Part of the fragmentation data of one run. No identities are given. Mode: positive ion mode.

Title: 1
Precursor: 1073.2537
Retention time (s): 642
- 87.043 (66.96)
- 175.130 (11.01)
- 203.134 (13.69)
- 520.714 (11.91)
- 644.921 (9.82)
- 775.524 (9.82)
- 901.743 (9.82)
- 932.649 (11.01)
- 1006.971 (9.82)
- 1052.727 (25.59)
- 1053.188 (9.82)
- 1053.719 (38.10)
- 1054.198 (11.01)
- 1055.736 (9.82)
- 1069.192 (9.53)
- 1070.771 (16.36)
- 1071.753 (13.09)
- 1073.243 (100.00)

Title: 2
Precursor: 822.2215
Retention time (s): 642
- 87.042 (11.29)
- 117.094 (4.06)
- 291.216 (4.48)
- 374.241 (5.23)
- 417.242 (3.82)
- 429.283 (4.73)
- 649.398 (3.98)
- 652.623 (3.90)
- 786.507 (3.90)
- 786.555 (4.65)
- 803.205 (4.40)
- 806.245 (4.32)
- 818.568 (8.05)
- 819.584 (9.38)
- 819.899 (19.25)
- 820.229 (23.99)
- 820.566 (39.16)
- 822.227 (100.00)

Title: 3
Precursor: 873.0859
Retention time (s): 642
- 87.044 (13.76)
- 158.962 (18.79)
- 207.130 (14.10)
- 226.954 (17.79)
- 229.147 (12.08)
- 293.199 (12.41)
- 337.101 (17.79)
- 559.513 (19.46)
- 560.506 (15.44)
- 617.411 (12.41)
- 792.496 (12.76)
- 821.879 (15.10)
- 849.571 (21.47)
- 870.089 (27.17)
- 870.138 (24.16)
- 870.227 (15.10)
- 871.101 (25.51)
- 873.080 (100.00)

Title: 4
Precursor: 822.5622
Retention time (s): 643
- 87.043 (18.83)
- 101.072 (8.60)
- 157.102 (8.47)
- 175.133 (9.35)
- 186.124 (8.34)
- 337.112 (8.22)
- 706.488 (8.34)
- 806.556 (8.73)
- 815.110 (7.58)
- 818.580 (7.46)
- 818.911 (9.10)
- 819.604 (10.75)
- 819.909 (31.12)
- 820.233 (51.33)
- 820.565 (63.59)
- 820.912 (39.20)
- 821.058 (31.37)
- 822.564 (100.00)

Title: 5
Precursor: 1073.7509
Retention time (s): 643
- 87.042 (43.01)
- 158.970 (22.18)
- 200.127 (21.27)
- 261.166 (18.10)
- 337.105 (18.10)
- 472.949 (14.03)
- 556.990 (13.13)
- 783.216 (15.84)
- 841.874 (13.58)
- 911.675 (17.20)
- 939.650 (25.80)
- 961.180 (13.58)
- 1052.720 (19.01)
- 1053.213 (19.01)
- 1068.074 (14.03)
- 1069.239 (14.48)
- 1071.445 (13.58)
- 1073.735 (100.00)

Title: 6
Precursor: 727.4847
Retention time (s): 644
- 685.436 (20.79)
- 686.438 (12.16)
- 723.830 (4.26)
- 724.517 (4.71)
- 724.745 (8.56)
- 724.816 (72.07)
- 725.001 (4.26)
- 725.149 (80.57)
- 725.492 (100.00)
- 725.824 (67.29)
- 727.478 (17.49)

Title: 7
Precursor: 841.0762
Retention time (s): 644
- 87.044 (74.74)
- 117.092 (41.37)
- 226.950 (55.18)
- 412.779 (41.37)
- 474.751 (44.82)
- 672.960 (55.18)
- 788.027 (52.85)
- 808.231 (43.67)
- 821.542 (100.00)
- 821.802 (62.07)
- 822.220 (49.41)
- 837.210 (50.56)
- 837.572 (48.26)
- 837.921 (48.26)
- 838.054 (63.22)
- 838.240 (50.56)
- 838.595 (71.26)
- 839.575 (79.33)

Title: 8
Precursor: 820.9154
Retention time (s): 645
- 99.082 (31.24)
- 158.963 (20.19)
- 215.147 (30.75)
- 255.166 (28.85)
- 311.184 (19.23)
- 378.116 (22.11)
- 421.319 (19.23)
- 568.367 (21.15)
- 597.393 (30.75)
- 714.978 (20.67)
- 719.490 (23.08)
- 785.572 (19.23)
- 786.020 (22.59)
- 807.216 (25.00)
- 816.872 (22.11)
- 818.265 (21.15)
- 818.577 (27.41)
- 820.914 (100.00)

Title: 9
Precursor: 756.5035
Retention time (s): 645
- 81.032 (7.89)
- 157.106 (10.14)
- 219.002 (7.21)
- 324.891 (8.33)
- 331.906 (11.49)
- 337.095 (7.66)
- 483.205 (7.21)
- 582.743 (7.66)
- 685.124 (7.43)
- 685.435 (9.23)
- 732.867 (7.66)
- 734.013 (7.43)
- 737.703 (8.56)
- 751.850 (11.04)
- 754.014 (9.69)
- 754.509 (26.59)
- 754.844 (10.14)
- 756.497 (100.00)

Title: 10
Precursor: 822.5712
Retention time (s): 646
- 117.092 (6.01)
- 200.119 (5.64)
- 229.141 (12.63)
- 267.177 (8.09)
- 305.864 (7.60)
- 487.824 (6.62)
- 737.488 (5.88)
- 791.241 (5.88)
- 806.217 (5.76)
- 815.560 (7.48)
- 818.576 (8.09)
- 819.581 (13.73)
- 819.897 (13.49)
- 820.237 (25.99)
- 820.565 (33.60)
- 820.903 (32.24)
- 821.050 (22.92)
- 822.566 (100.00)

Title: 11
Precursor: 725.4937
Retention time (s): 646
- 81.030 (5.67)
- 87.044 (13.82)
- 117.091 (6.35)
- 198.124 (3.47)
- 200.124 (3.10)
- 233.173 (5.99)
- 287.185 (3.57)
- 306.214 (3.99)
- 315.197 (3.73)
- 685.436 (20.59)
- 686.443 (14.28)
- 687.436 (4.10)
- 705.450 (4.25)
- 718.506 (3.36)
- 723.154 (8.51)
- 723.494 (13.39)
- 723.837 (9.82)
- 725.493 (100.00)

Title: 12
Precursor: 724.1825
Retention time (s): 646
- 87.042 (25.37)
- 101.094 (9.05)
- 117.091 (16.46)
- 175.130 (13.31)
- 186.126 (9.60)
- 200.121 (9.05)
- 203.126 (9.74)
- 229.142 (11.38)
- 233.172 (10.97)
- 306.205 (10.15)
- 313.195 (9.74)
- 315.201 (11.25)
- 371.240 (10.29)
- 685.438 (100.00)
- 686.437 (40.06)
- 687.434 (10.29)
- 721.501 (15.09)
- 724.172 (31.13)

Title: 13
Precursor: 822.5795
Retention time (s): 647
- 117.091 (16.37)
- 118.100 (6.32)
- 175.133 (9.92)
- 226.952 (9.41)
- 233.181 (5.67)
- 533.331 (5.80)
- 561.019 (7.09)
- 785.994 (7.47)
- 797.481 (5.93)
- 803.551 (10.18)
- 819.252 (8.12)
- 819.597 (5.67)
- 819.909 (14.43)
- 820.240 (23.32)
- 820.573 (29.51)
- 820.911 (40.98)
- 821.054 (9.92)
- 822.570 (100.00)

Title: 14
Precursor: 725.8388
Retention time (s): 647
- 81.031 (10.69)
- 87.044 (6.27)
- 117.090 (13.04)
- 186.124 (7.19)
- 200.120 (5.48)
- 215.145 (7.19)
- 244.165 (4.79)
- 273.185 (4.47)
- 345.233 (5.30)
- 685.436 (22.85)
- 686.441 (18.75)
- 723.175 (9.81)
- 723.493 (17.51)
- 723.834 (17.05)
- 724.004 (4.52)
- 724.175 (23.50)
- 724.234 (5.35)
- 725.831 (100.00)

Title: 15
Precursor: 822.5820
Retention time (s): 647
- 87.044 (25.70)
- 117.090 (11.80)
- 175.135 (11.11)
- 215.142 (21.52)
- 302.709 (11.11)
- 615.579 (18.75)
- 615.616 (13.43)
- 787.046 (12.04)
- 818.941 (15.51)
- 819.100 (13.19)
- 819.594 (16.67)
- 819.905 (44.44)
- 820.164 (21.52)
- 820.239 (48.16)
- 820.569 (100.00)
- 820.904 (53.46)
- 820.997 (15.05)
- 821.050 (26.38)

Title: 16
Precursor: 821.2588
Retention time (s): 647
- 87.043 (100.00)
- 99.084 (46.06)
- 101.098 (72.13)
- 117.090 (40.86)
- 186.124 (73.01)
- 203.126 (50.39)
- 229.145 (41.72)
- 244.168 (49.56)
- 251.182 (41.72)
- 296.191 (48.69)
- 431.285 (39.11)
- 615.583 (76.51)
- 817.340 (42.59)
- 817.947 (43.47)
- 818.571 (82.56)
- 818.938 (56.49)
- 819.496 (43.47)
- 819.579 (39.11)

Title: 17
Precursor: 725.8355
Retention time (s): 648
- 81.030 (4.18)
- 87.043 (8.36)
- 101.096 (3.27)
- 117.087 (3.08)
- 175.135 (3.01)
- 186.122 (3.67)
- 229.143 (7.01)
- 244.169 (3.45)
- 247.837 (4.29)
- 325.217 (4.18)
- 337.101 (2.93)
- 685.437 (27.76)
- 686.436 (11.44)
- 723.167 (10.13)
- 723.500 (14.05)
- 723.839 (14.27)
- 724.179 (10.68)
- 725.831 (100.00)

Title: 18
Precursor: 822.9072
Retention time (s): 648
- 87.043 (9.53)
- 117.093 (17.24)
- 226.954 (12.02)
- 559.527 (12.02)
- 582.186 (10.21)
- 591.371 (19.51)
- 612.915 (11.57)
- 655.927 (11.57)
- 754.519 (11.12)
- 803.201 (11.12)
- 803.884 (12.02)
- 819.895 (18.82)
- 820.244 (17.92)
- 820.567 (32.21)
- 820.894 (23.59)
- 821.051 (15.19)
- 821.246 (13.61)
- 822.901 (100.00)

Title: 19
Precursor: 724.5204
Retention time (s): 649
- 81.029 (20.62)
- 87.043 (23.71)
- 117.092 (19.18)
- 175.136 (13.82)
- 247.830 (19.38)
- 258.161 (11.34)
- 286.859 (13.40)
- 287.177 (12.16)
- 313.205 (13.40)
- 365.131 (12.99)
- 495.350 (11.75)
- 563.372 (11.75)
- 685.436 (100.00)
- 686.441 (51.56)
- 718.839 (11.34)
- 721.476 (10.72)
- 722.518 (11.14)
- 724.520 (30.11)

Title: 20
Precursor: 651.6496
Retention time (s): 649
- 337.106 (100.00)
- 338.107 (20.41)
- 648.448 (12.38)
- 648.778 (7.34)
- 649.409 (14.67)

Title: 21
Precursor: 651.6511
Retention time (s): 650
- 337.104 (100.00)
- 338.108 (14.83)
- 339.110 (4.60)
- 648.090 (6.34)
- 648.434 (13.09)
- 648.774 (4.18)
- 649.414 (8.15)

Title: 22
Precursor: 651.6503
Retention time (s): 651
- 337.103 (100.00)
- 338.109 (22.91)
- 339.101 (5.36)
- 648.106 (5.36)
- 648.442 (17.55)
- 649.118 (5.71)
- 649.450 (13.96)
- 649.542 (4.57)

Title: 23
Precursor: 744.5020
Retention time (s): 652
- 81.031 (9.43)
- 99.081 (9.43)
- 101.094 (8.14)
- 117.087 (8.50)
- 203.127 (9.98)
- 337.101 (14.98)
- 348.177 (8.87)
- 371.237 (9.06)
- 712.484 (9.06)
- 725.479 (9.61)
- 726.163 (9.06)
- 730.811 (10.35)
- 731.456 (8.50)
- 741.501 (10.35)
- 742.002 (10.17)
- 742.514 (28.10)
- 742.855 (21.07)
- 744.498 (100.00)

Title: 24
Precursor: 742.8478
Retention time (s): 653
- 87.044 (100.00)
- 117.095 (41.66)
- 365.132 (28.33)
- 365.200 (28.33)
- 369.884 (34.17)
- 417.239 (50.84)
- 425.217 (81.64)
- 476.315 (30.01)
- 533.329 (36.66)
- 574.887 (52.50)
- 625.399 (29.17)
- 716.366 (34.17)
- 722.813 (30.01)
- 725.502 (37.51)
- 729.496 (32.51)
- 731.165 (42.50)
- 740.170 (81.64)
- 742.841 (95.00)

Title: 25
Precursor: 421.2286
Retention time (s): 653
- 90.958 (6.70)
- 111.916 (6.70)
- 133.087 (8.85)
- 134.985 (6.46)
- 146.980 (11.00)
- 175.954 (8.85)
- 216.929 (6.46)
- 221.052 (8.14)
- 243.932 (7.89)
- 281.136 (9.09)
- 314.214 (7.18)
- 321.145 (21.06)
- 353.043 (7.42)
- 391.978 (6.70)
- 406.152 (8.37)
- 419.115 (6.70)
- 419.280 (10.77)
- 421.232 (100.00)

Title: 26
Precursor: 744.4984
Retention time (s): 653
- 87.042 (24.58)
- 117.092 (8.56)
- 135.001 (9.87)
- 200.119 (10.80)
- 296.195 (8.94)
- 654.092 (8.19)
- 719.492 (7.07)
- 724.232 (8.19)
- 725.481 (21.23)
- 725.824 (11.55)
- 726.188 (8.38)
- 727.697 (10.06)
- 741.448 (8.75)
- 741.521 (9.69)
- 741.973 (12.10)
- 742.509 (50.10)
- 742.849 (29.42)
- 744.499 (100.00)

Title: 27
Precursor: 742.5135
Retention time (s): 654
- 81.028 (35.06)
- 87.044 (48.60)
- 90.983 (19.63)
- 117.097 (31.31)
- 203.128 (20.09)
- 254.729 (21.97)
- 255.158 (19.16)
- 276.139 (18.69)
- 282.278 (21.50)
- 319.211 (21.97)
- 337.110 (61.68)
- 425.163 (24.30)
- 425.216 (55.15)
- 655.674 (19.63)
- 727.161 (18.69)
- 738.734 (35.99)
- 740.483 (18.69)
- 742.513 (100.00)

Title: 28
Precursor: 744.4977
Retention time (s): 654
- 81.031 (5.18)
- 87.044 (23.25)
- 200.125 (7.19)
- 337.109 (9.09)
- 525.798 (5.07)
- 725.160 (5.18)
- 725.501 (10.25)
- 725.841 (5.28)
- 726.440 (4.97)
- 728.831 (6.66)
- 741.191 (9.83)
- 741.530 (9.72)
- 741.979 (7.08)
- 742.342 (5.92)
- 742.507 (22.51)
- 742.589 (6.97)
- 742.839 (13.74)
- 744.498 (100.00)

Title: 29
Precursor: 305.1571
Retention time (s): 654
- 80.050 (6.67)
- 80.946 (5.98)
- 90.976 (6.67)
- 144.983 (5.98)
- 151.015 (6.67)
- 161.182 (6.21)
- 170.969 (5.52)
- 171.104 (4.83)
- 184.980 (6.44)
- 190.889 (5.06)
- 198.987 (5.06)
- 245.073 (6.67)
- 269.058 (5.52)
- 269.879 (7.82)
- 303.142 (10.35)
- 303.235 (6.44)
- 303.310 (7.82)
- 305.156 (100.00)

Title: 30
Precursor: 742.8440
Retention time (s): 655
- 87.044 (61.87)
- 206.142 (34.53)
- 229.142 (63.41)
- 261.171 (22.68)
- 337.108 (54.64)
- 359.202 (20.61)
- 425.215 (56.17)
- 426.217 (39.69)
- 615.570 (31.95)
- 683.968 (23.19)
- 689.518 (20.10)
- 726.528 (21.65)
- 738.956 (27.84)
- 739.764 (25.78)
- 740.713 (20.10)
- 740.889 (23.71)
- 741.197 (63.41)
- 742.848 (100.00)

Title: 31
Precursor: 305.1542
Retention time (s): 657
- 90.976 (4.04)
- 147.000 (2.02)
- 166.925 (1.61)
- 212.235 (7.17)
- 215.036 (1.82)
- 273.970 (1.92)
- 303.161 (3.83)
- 305.159 (100.00)

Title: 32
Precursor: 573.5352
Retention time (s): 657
- 229.143 (8.02)
- 260.917 (7.77)
- 268.957 (11.78)
- 269.998 (10.03)
- 301.070 (9.27)
- 317.992 (8.52)
- 336.920 (9.77)
- 337.107 (14.54)
- 365.139 (10.53)
- 370.999 (7.77)
- 371.183 (8.77)
- 439.151 (8.52)
- 530.086 (8.02)
- 530.985 (8.02)
- 570.326 (7.77)
- 570.720 (11.03)
- 571.047 (15.28)
- 573.534 (100.00)

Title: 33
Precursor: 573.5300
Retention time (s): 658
- 101.072 (9.20)
- 122.981 (9.20)
- 125.072 (8.91)
- 158.968 (15.72)
- 173.080 (18.69)
- 218.925 (8.91)
- 249.889 (7.12)
- 310.822 (7.12)
- 365.131 (8.61)
- 504.921 (8.61)
- 519.819 (7.42)
- 524.901 (7.71)
- 538.300 (15.14)
- 553.453 (7.71)
- 570.316 (21.36)
- 571.353 (9.20)
- 571.391 (12.16)
- 573.535 (100.00)

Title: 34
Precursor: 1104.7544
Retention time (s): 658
- 81.031 (27.97)
- 87.043 (31.11)
- 158.968 (9.44)
- 194.990 (10.14)
- 258.952 (10.14)
- 365.143 (9.44)
- 506.271 (10.84)
- 711.158 (11.54)
- 799.106 (12.24)
- 829.413 (9.44)
- 882.366 (11.54)
- 971.830 (10.14)
- 1031.061 (13.63)
- 1081.752 (15.38)
- 1100.335 (15.03)
- 1102.283 (34.26)
- 1102.777 (43.37)
- 1104.749 (100.00)

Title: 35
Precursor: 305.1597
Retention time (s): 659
- 80.946 (2.03)
- 91.055 (1.85)
- 156.085 (3.88)
- 156.944 (2.20)
- 158.964 (2.82)
- 169.967 (2.29)
- 212.216 (1.85)
- 212.251 (2.47)
- 221.013 (1.94)
- 222.975 (1.50)
- 237.013 (1.85)
- 238.116 (1.59)
- 238.903 (1.59)
- 239.035 (1.67)
- 245.041 (1.76)
- 303.133 (6.43)
- 303.176 (2.11)
- 305.158 (100.00)

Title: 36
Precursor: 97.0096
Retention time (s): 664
- 77.942 (4.90)
- 83.998 (9.22)
- 87.003 (15.56)
- 94.011 (7.50)
- 97.009 (100.00)

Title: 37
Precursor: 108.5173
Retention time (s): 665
- 77.998 (15.86)
- 86.007 (15.86)
- 86.938 (6.34)
- 87.004 (100.00)
- 88.005 (12.31)
- 95.012 (5.97)
- 96.010 (61.96)
- 96.038 (7.28)
- 97.010 (5.78)
- 97.952 (7.65)
- 98.011 (23.32)
- 98.986 (5.60)
- 104.016 (5.22)
- 104.958 (4.66)
- 105.015 (7.46)
- 106.015 (6.16)
- 107.016 (4.85)

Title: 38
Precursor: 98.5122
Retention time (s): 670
- 78.002 (4.37)
- 86.007 (6.96)
- 87.004 (64.95)
- 88.006 (9.07)
- 90.948 (10.77)
- 95.011 (8.42)
- 96.010 (100.00)
- 97.011 (17.17)

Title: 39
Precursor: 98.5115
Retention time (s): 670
- 78.000 (4.59)
- 80.971 (5.05)
- 83.997 (4.47)
- 86.006 (5.39)
- 87.005 (100.00)
- 88.006 (8.94)
- 90.948 (8.60)
- 95.012 (5.74)
- 96.009 (63.42)
- 97.010 (20.64)

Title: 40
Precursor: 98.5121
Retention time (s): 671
- 80.973 (11.09)
- 86.006 (5.48)
- 87.005 (82.37)
- 87.997 (4.96)
- 95.012 (6.13)
- 96.010 (100.00)
- 97.011 (22.05)

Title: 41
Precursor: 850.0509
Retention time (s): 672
- 583.979 (4.72)
- 675.978 (11.66)
- 808.001 (100.00)
- 809.005 (13.73)
- 850.051 (16.42)

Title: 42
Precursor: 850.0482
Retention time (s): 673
- 245.934 (4.10)
- 248.916 (5.05)
- 319.930 (4.17)
- 563.959 (4.49)
- 655.968 (4.36)
- 675.978 (10.74)
- 808.000 (100.00)
- 808.992 (14.40)
- 850.046 (26.73)

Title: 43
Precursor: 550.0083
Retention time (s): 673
- 95.009 (4.61)
- 113.963 (8.18)
- 115.958 (19.07)
- 133.971 (28.10)
- 151.982 (6.27)
- 247.932 (6.76)
- 470.985 (10.09)
- 525.996 (15.50)
- 526.500 (4.68)
- 526.991 (100.00)
- 527.495 (26.15)
- 527.993 (18.70)
- 528.991 (6.40)
- 530.008 (4.61)
- 536.997 (6.64)
- 538.504 (5.23)

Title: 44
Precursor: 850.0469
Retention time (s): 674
- 583.985 (4.08)
- 675.985 (10.42)
- 695.993 (4.60)
- 807.997 (100.00)
- 809.001 (17.10)
- 810.019 (5.44)
- 850.053 (35.82)

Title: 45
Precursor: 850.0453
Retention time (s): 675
- 245.939 (4.57)
- 563.967 (4.39)
- 675.982 (7.79)
- 807.930 (7.79)
- 808.003 (100.00)
- 809.010 (15.16)
- 850.051 (32.10)

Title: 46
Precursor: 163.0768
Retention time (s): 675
- 78.040 (7.51)
- 81.063 (6.74)
- 90.944 (7.51)
- 91.955 (4.40)
- 100.076 (5.70)
- 105.033 (32.13)
- 113.964 (11.66)
- 117.936 (6.74)
- 118.922 (4.66)
- 122.064 (8.29)
- 127.976 (5.18)
- 130.077 (5.70)
- 141.963 (7.51)
- 143.961 (5.96)
- 147.066 (5.70)
- 160.966 (6.99)
- 163.076 (100.00)

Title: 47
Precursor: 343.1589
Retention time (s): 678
- 105.034 (30.57)
- 163.077 (100.00)
- 164.080 (21.15)
- 251.893 (5.02)
- 262.881 (4.54)
- 268.891 (4.86)
- 286.870 (5.49)
- 287.862 (6.59)
- 295.344 (4.54)
- 295.872 (5.80)
- 299.371 (8.47)
- 317.911 (7.06)
- 318.897 (6.59)
- 320.905 (7.68)
- 321.925 (5.33)
- 325.193 (4.70)
- 326.907 (5.80)
- 330.261 (4.70)

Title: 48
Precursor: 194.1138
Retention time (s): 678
- 113.968 (5.03)
- 118.922 (4.16)
- 130.015 (4.68)
- 133.090 (6.93)
- 135.045 (8.32)
- 136.932 (5.03)
- 154.939 (8.67)
- 162.897 (8.49)
- 170.914 (49.73)
- 172.955 (9.88)
- 177.979 (4.51)
- 180.913 (13.17)
- 186.923 (4.51)
- 188.923 (100.00)
- 190.964 (4.68)
- 190.987 (5.20)
- 194.113 (20.10)

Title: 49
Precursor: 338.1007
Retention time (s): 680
- 87.055 (20.13)
- 98.982 (39.04)
- 128.942 (28.05)
- 232.870 (26.22)
- 242.866 (51.82)
- 250.884 (90.89)
- 268.889 (31.09)
- 271.869 (19.52)
- 279.875 (19.52)
- 288.886 (20.73)
- 295.015 (20.13)
- 296.866 (20.13)
- 300.895 (19.52)
- 312.842 (65.89)
- 314.885 (51.82)
- 322.812 (31.09)
- 330.844 (100.00)
- 332.839 (36.59)

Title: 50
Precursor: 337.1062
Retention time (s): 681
- 98.986 (1.77)
- 232.873 (1.29)
- 233.181 (1.25)
- 234.912 (1.22)
- 250.883 (2.44)
- 268.890 (2.23)
- 294.824 (1.43)
- 295.880 (1.46)
- 311.908 (1.60)
- 312.845 (3.83)
- 314.875 (2.71)
- 320.833 (1.29)
- 323.394 (1.57)
- 330.810 (1.46)
- 330.847 (19.86)
- 332.854 (2.19)
- 332.888 (3.06)
- 337.104 (100.00)

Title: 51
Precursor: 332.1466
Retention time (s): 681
- 105.035 (6.17)
- 149.059 (100.00)
- 150.061 (11.74)
- 268.888 (10.03)

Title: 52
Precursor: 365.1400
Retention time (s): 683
- 103.076 (36.99)
- 149.031 (100.00)
- 216.896 (41.10)
- 251.885 (35.62)
- 253.859 (50.68)
- 286.864 (47.95)
- 311.855 (38.36)
- 318.849 (38.36)
- 318.908 (45.21)
- 321.346 (46.58)
- 322.905 (60.27)
- 324.852 (46.58)
- 337.846 (38.36)
- 341.342 (69.86)
- 344.839 (35.62)
- 347.281 (35.62)
- 348.344 (45.21)
- 351.345 (34.25)

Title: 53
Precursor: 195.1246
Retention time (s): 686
- 98.983 (20.90)
- 108.946 (11.30)
- 118.919 (10.74)
- 136.933 (23.73)
- 147.955 (12.43)
- 149.961 (23.73)
- 152.966 (12.99)
- 154.943 (27.12)
- 166.988 (13.56)
- 167.079 (20.34)
- 170.916 (62.70)
- 170.975 (13.56)
- 173.025 (9.61)
- 177.952 (12.43)
- 181.041 (15.82)
- 188.925 (100.00)
- 188.972 (22.60)
- 190.961 (14.12)

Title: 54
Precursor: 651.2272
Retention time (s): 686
- 329.873 (15.09)
- 337.108 (100.00)
- 338.108 (30.47)
- 338.141 (7.69)
- 394.450 (9.47)
- 446.747 (6.81)
- 462.956 (7.99)
- 480.916 (6.51)
- 518.244 (9.77)
- 546.379 (7.69)
- 547.780 (6.51)
- 552.882 (8.58)
- 593.437 (11.24)
- 595.639 (7.40)
- 616.312 (7.40)
- 627.896 (6.51)
- 646.510 (11.24)
- 648.096 (6.51)

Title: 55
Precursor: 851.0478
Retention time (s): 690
- 543.960 (5.29)
- 563.960 (5.11)
- 655.974 (4.78)
- 675.979 (9.70)
- 807.878 (4.92)
- 808.000 (100.00)
- 809.003 (20.29)
- 851.051 (10.45)

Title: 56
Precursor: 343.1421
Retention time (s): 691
- 105.033 (20.31)
- 163.075 (100.00)
- 164.080 (14.29)

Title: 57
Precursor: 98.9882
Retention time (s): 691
- 86.934 (6.32)
- 87.004 (100.00)
- 88.024 (4.09)
- 90.946 (4.09)
- 96.009 (26.40)
- 97.009 (10.04)

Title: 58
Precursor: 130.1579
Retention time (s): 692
- 85.083 (3.39)
- 88.073 (5.38)
- 89.962 (3.59)
- 100.947 (3.19)
- 107.012 (6.57)
- 111.970 (3.39)
- 113.961 (13.75)
- 114.971 (4.18)
- 118.016 (4.98)
- 119.975 (4.18)
- 130.159 (100.00)

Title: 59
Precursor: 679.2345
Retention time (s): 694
- 105.036 (6.61)
- 247.050 (6.61)
- 262.979 (6.34)
- 337.107 (37.74)
- 338.107 (7.71)
- 354.876 (10.47)
- 365.142 (100.00)
- 366.136 (15.98)
- 372.067 (6.61)
- 391.765 (6.06)
- 445.930 (10.19)
- 518.766 (6.61)
- 550.196 (6.34)
- 586.348 (8.81)
- 597.347 (6.88)
- 597.906 (6.34)
- 597.957 (12.40)
- 621.677 (6.88)

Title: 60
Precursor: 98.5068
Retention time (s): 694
- 86.006 (11.22)
- 87.004 (74.74)
- 96.009 (100.00)
- 97.001 (14.02)

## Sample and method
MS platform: maXis
This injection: run type: blank
Dataset: Danone fermentation study
MassIVE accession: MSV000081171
